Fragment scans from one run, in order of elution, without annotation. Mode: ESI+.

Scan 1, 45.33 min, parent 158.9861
over 20%: [58.9611; 76.9333; 90.9769; 97.9915; 116.0019; 117.9595]
5 to 20%: [94.9437; 115.0469; 117.9975; 134.0124; 135.9698; 136.0081; 139.0175; 158.9858]

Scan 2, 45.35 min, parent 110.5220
over 20%: [77.9992; 87.0044; 88.0046; 97.0098]
5 to 20%: [78.9993]
up to 5%: [56.9654; 60.0451; 69.0453; 72.9376; 79.0183; 83.0607; 90.9480; 96.0096; 99.0137]

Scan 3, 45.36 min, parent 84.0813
over 20%: [56.0501; 84.0811]
up to 5%: [55.0549; 57.0536; 67.0547]

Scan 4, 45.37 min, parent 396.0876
over 20%: [104.9925; 216.0239; 336.0654; 396.0866]
5 to 20%: [62.9823; 104.0085; 132.9871; 144.0391; 172.0345; 286.0888]
up to 5%: [64.9779; 268.0781; 290.0610; 314.0840]

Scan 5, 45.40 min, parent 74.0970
over 20%: [56.0502; 74.0969]
5 to 20%: [57.0342]
up to 5%: [57.0454; 57.0705]

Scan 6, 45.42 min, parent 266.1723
over 20%: [266.1718]
5 to 20%: [56.9654; 64.9779]
up to 5%: [73.0199; 77.0059; 84.9600; 134.0324; 138.1155; 243.0522; 243.0892]

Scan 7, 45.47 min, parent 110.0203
over 20%: [77.9992; 87.0044]
5 to 20%: [69.0453]
up to 5%: [72.9376; 90.9481; 96.0097; 110.0200]

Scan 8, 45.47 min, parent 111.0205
over 20%: [88.0046; 97.0097]
5 to 20%: [78.9994]
up to 5%: [56.9655; 60.0449]

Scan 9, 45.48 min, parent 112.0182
over 20%: [89.0023; 98.0075]
5 to 20%: [69.0453; 79.9971; 88.0046; 95.0243; 112.0180]
up to 5%: [70.0657; 84.0813; 94.0400; 95.0607; 97.0098; 101.0116]

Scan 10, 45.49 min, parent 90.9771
over 20%: [73.0846]
5 to 20%: [58.0741; 65.0392]

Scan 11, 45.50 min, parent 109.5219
over 20%: [77.9992; 87.0044]
5 to 20%: [96.0096]
up to 5%: [69.0453; 72.9375; 77.0016; 86.0066; 90.9478]

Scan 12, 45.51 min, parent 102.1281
over 20%: [56.9654; 70.0131; 79.0183]
5 to 20%: [61.0079; 102.1280]
up to 5%: [60.0814; 74.0969; 88.0235]

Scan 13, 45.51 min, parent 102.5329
over 20%: [56.9654; 70.0131; 79.0183]
5 to 20%: [59.0609]
up to 5%: [60.0814; 61.0080; 74.0965; 84.0810; 88.0233]

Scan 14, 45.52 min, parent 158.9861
over 20%: [58.9611; 76.9334; 90.9769; 97.9916; 116.0019; 117.9596]
5 to 20%: [56.9655; 94.9438; 115.0470; 134.0122; 135.9699; 136.0082; 139.0176; 158.9857]

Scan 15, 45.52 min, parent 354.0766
over 20%: [104.9923; 132.9870; 244.0787; 336.0659; 354.0763]
5 to 20%: [62.9823; 104.0085; 146.0184; 172.0341; 216.0234; 226.0684]
up to 5%: [72.0812; 144.0397; 188.0291]

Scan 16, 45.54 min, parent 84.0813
over 20%: [56.0501; 84.0811]
up to 5%: [55.0549; 57.0535; 67.0547; 82.0653]

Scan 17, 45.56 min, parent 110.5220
over 20%: [77.9992; 87.0044; 88.0045]
5 to 20%: [69.0452; 78.9994; 97.0098]
up to 5%: [56.9655; 60.0450; 72.9375; 79.0183; 83.0606; 90.9481; 96.0094; 99.0137]

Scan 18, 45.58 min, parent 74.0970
over 20%: [56.0501; 74.0969]
5 to 20%: [57.0341]
up to 5%: [57.0454; 57.0705; 70.0657]

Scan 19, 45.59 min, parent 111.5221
over 20%: [88.0046; 89.0022]
5 to 20%: [56.9655; 78.9994; 79.9970; 95.0241; 97.0098; 98.0075]
up to 5%: [60.0448; 69.0451; 70.0655; 79.0183; 83.0608]

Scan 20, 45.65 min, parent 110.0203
over 20%: [77.9992; 87.0044]
5 to 20%: [69.0453]
up to 5%: [72.9377; 90.9479; 96.0096; 99.0138; 110.0201]

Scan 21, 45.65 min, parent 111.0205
over 20%: [88.0045; 97.0098]
5 to 20%: [78.9993]
up to 5%: [56.9654; 57.9354; 60.0450; 79.0183; 87.0044; 111.0205]

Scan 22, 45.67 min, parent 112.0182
over 20%: [89.0023; 98.0075]
5 to 20%: [69.0453; 79.9970; 88.0046; 95.0242; 112.0179]
up to 5%: [56.9655; 70.0657; 84.0811; 94.0403]

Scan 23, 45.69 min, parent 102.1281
over 20%: [56.9655; 70.0131; 79.0183]
5 to 20%: [61.0079; 88.0235; 102.1279]
up to 5%: [74.0605; 74.0969]

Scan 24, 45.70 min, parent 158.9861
over 20%: [58.9611; 76.9334; 90.9769; 97.9916; 116.0020; 117.9596]
5 to 20%: [56.9655; 94.9438; 115.0471; 117.9974; 134.0125; 135.9702; 136.0083; 158.9859]

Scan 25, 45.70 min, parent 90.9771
over 20%: [65.0392; 73.0847]
5 to 20%: [65.0954]

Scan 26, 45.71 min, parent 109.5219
over 20%: [77.9992; 87.0044]
5 to 20%: [69.0453]
up to 5%: [68.9939; 72.9374; 74.9980; 86.0067; 90.9479; 96.0094]

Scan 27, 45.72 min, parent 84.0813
over 20%: [56.0502; 84.0811]
up to 5%: [55.0549; 57.0535; 67.0547]

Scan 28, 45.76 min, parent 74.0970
over 20%: [56.0501; 74.0969]
5 to 20%: [57.0342; 57.0454]
up to 5%: [57.0705; 70.0657]

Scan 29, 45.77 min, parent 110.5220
over 20%: [77.9992; 87.0044; 88.0045]
5 to 20%: [78.9993; 97.0097]
up to 5%: [56.9654; 60.0450; 69.0453; 72.9375; 79.0183; 83.0606; 90.9480; 96.0096]

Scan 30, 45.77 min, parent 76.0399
over 20%: [58.0658; 59.0372; 76.0398]
5 to 20%: [58.0294]

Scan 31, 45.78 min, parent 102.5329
over 20%: [56.9654; 70.0130; 79.0183]
5 to 20%: [59.0610; 88.0235]
up to 5%: [60.0449; 60.0814; 61.0077; 74.0968; 84.0812]

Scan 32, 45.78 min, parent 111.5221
over 20%: [88.0045; 89.0022; 97.0098]
5 to 20%: [78.9993; 79.9971; 95.0243; 98.0074]
up to 5%: [56.9653; 57.9355; 69.0454; 70.0654; 83.0606]

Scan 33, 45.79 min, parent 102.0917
over 20%: [56.9654; 70.0130; 79.0183]
5 to 20%: [61.0079; 88.0234; 102.0915]
up to 5%: [74.0968]

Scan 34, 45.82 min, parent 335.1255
over 20%: [335.1232]
5 to 20%: [64.9779; 266.8994; 270.3059; 275.0957]
up to 5%: [128.8761; 176.9147; 197.2395; 234.7705; 253.9551]

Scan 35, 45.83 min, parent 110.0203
over 20%: [77.9992; 87.0044]
5 to 20%: [69.0453]
up to 5%: [72.9375; 90.9481; 96.0098; 99.0136; 110.0204]

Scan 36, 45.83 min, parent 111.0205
over 20%: [88.0046]
5 to 20%: [78.9994; 97.0098]
up to 5%: [56.9655; 57.9354; 60.0450; 79.0183; 83.0607; 87.0043; 111.0201]

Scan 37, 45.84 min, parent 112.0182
over 20%: [89.0023; 95.0242; 98.0075]
5 to 20%: [69.0453; 79.9970; 88.0045; 112.0182]
up to 5%: [70.0655; 94.0404; 100.0140; 101.0113]

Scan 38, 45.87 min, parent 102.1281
over 20%: [56.9654; 70.0131; 79.0183]
5 to 20%: [61.0079; 88.0233; 102.1279]
up to 5%: [60.0814; 74.0968]

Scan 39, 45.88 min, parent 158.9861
over 20%: [58.9610; 76.9334; 90.9769; 97.9915; 116.0019; 117.9595]
5 to 20%: [56.9654; 94.9438; 115.0472; 134.0126; 135.9700; 136.0081; 139.0176; 158.9859]

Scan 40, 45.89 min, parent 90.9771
over 20%: [73.0845]
5 to 20%: [56.9655; 65.0391; 87.9566]

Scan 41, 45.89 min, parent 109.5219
over 20%: [77.9992; 87.0044]
5 to 20%: [69.0453]
up to 5%: [68.9940; 72.9376; 86.0067; 90.9480; 96.0097; 98.0137]

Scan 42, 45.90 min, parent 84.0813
over 20%: [56.0501; 84.0811]
up to 5%: [55.0549; 57.0535; 67.0548; 82.0654]

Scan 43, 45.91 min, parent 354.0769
over 20%: [104.9925; 132.9871; 244.0786; 336.0651; 354.0763]
5 to 20%: [62.9824; 64.9778; 104.0085; 146.0186; 172.0342; 216.0241; 226.0685]
up to 5%: [143.0313; 144.0392]

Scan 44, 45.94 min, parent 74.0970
over 20%: [56.0501; 74.0969]
5 to 20%: [57.0342]
up to 5%: [57.0453; 57.0705; 70.0656]

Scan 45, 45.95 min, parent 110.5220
over 20%: [77.9992; 87.0044; 88.0046]
5 to 20%: [69.0453; 78.9994; 97.0098]
up to 5%: [56.9654; 72.9375; 79.0182; 83.0608; 90.9481; 96.0095]

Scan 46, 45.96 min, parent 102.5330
over 20%: [56.9655; 70.0131; 79.0183]
5 to 20%: [59.0609]
up to 5%: [58.0657; 60.0813; 61.0080; 61.0682; 72.0812; 74.0607; 74.0965; 88.0237]

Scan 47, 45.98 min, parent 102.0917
over 20%: [56.9654; 70.0131; 79.0183]
5 to 20%: [61.0078; 88.0235; 102.0915]
up to 5%: [58.0658; 74.0968]

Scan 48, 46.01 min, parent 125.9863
over 20%: [84.9600]
5 to 20%: [102.9705; 125.9862]
up to 5%: [56.9653; 59.0609; 68.0500; 84.0447; 84.0812; 108.0445; 109.0398; 109.0761]

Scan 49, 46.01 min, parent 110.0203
over 20%: [77.9992; 87.0044]
5 to 20%: [69.0453]
up to 5%: [68.9938; 69.9043; 72.9376; 90.9479; 96.0095; 110.0203]

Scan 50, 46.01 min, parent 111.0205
over 20%: [88.0045; 97.0097]
5 to 20%: [78.9993]
up to 5%: [56.9655; 60.0450; 79.0183; 87.0044; 111.0203]

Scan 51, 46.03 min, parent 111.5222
over 20%: [88.0046; 89.0022; 97.0098]
5 to 20%: [56.9654; 78.9994; 79.9971; 95.0242; 98.0075]
up to 5%: [60.0450; 69.0452; 70.0657; 79.0182; 100.0139]

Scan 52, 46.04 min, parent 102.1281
over 20%: [56.9654; 70.0131; 79.0183]
5 to 20%: [61.0079; 88.0235; 102.1280]
up to 5%: [58.0657; 72.0813; 74.0968]

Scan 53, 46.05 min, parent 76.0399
over 20%: [58.0658; 59.0372; 76.0398]
5 to 20%: [58.0294]

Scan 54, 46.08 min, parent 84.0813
over 20%: [56.0502; 84.0811]
up to 5%: [55.0549; 57.0535; 67.0547; 82.0655]

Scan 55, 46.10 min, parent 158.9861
over 20%: [58.9611; 76.9334; 90.9770; 97.9916; 116.0020; 117.9595]
5 to 20%: [56.9655; 94.9438; 115.0466; 117.9975; 134.0122; 135.9701; 136.0079; 158.9859]

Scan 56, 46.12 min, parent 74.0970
over 20%: [56.0502; 74.0969]
5 to 20%: [57.0342]
up to 5%: [57.0454; 57.0705; 70.0656]

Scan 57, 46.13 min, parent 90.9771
over 20%: [65.0391; 73.0847]

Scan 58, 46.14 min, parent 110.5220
over 20%: [77.9992; 87.0044; 88.0046; 97.0098]
5 to 20%: [78.9994]
up to 5%: [56.9655; 60.0450; 69.0453; 72.9376; 79.0183; 83.0607; 90.9480; 96.0096; 99.0139]

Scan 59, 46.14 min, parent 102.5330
over 20%: [56.9654; 70.0131; 79.0183]
5 to 20%: [59.0609; 61.0078]
up to 5%: [72.0813; 74.0968; 88.0234]

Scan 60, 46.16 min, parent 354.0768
over 20%: [104.9923; 132.9871; 244.0785; 336.0656; 354.0761]
5 to 20%: [62.9823; 69.8780; 104.0085; 146.0185; 172.0341; 216.0241; 226.0686]
up to 5%: [69.8820; 206.0400]

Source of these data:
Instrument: Q Exactive Plus
Run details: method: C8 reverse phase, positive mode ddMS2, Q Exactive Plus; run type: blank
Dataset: acute stage Chagas disease carnitine treatment, large intestine (positive mode)
MassIVE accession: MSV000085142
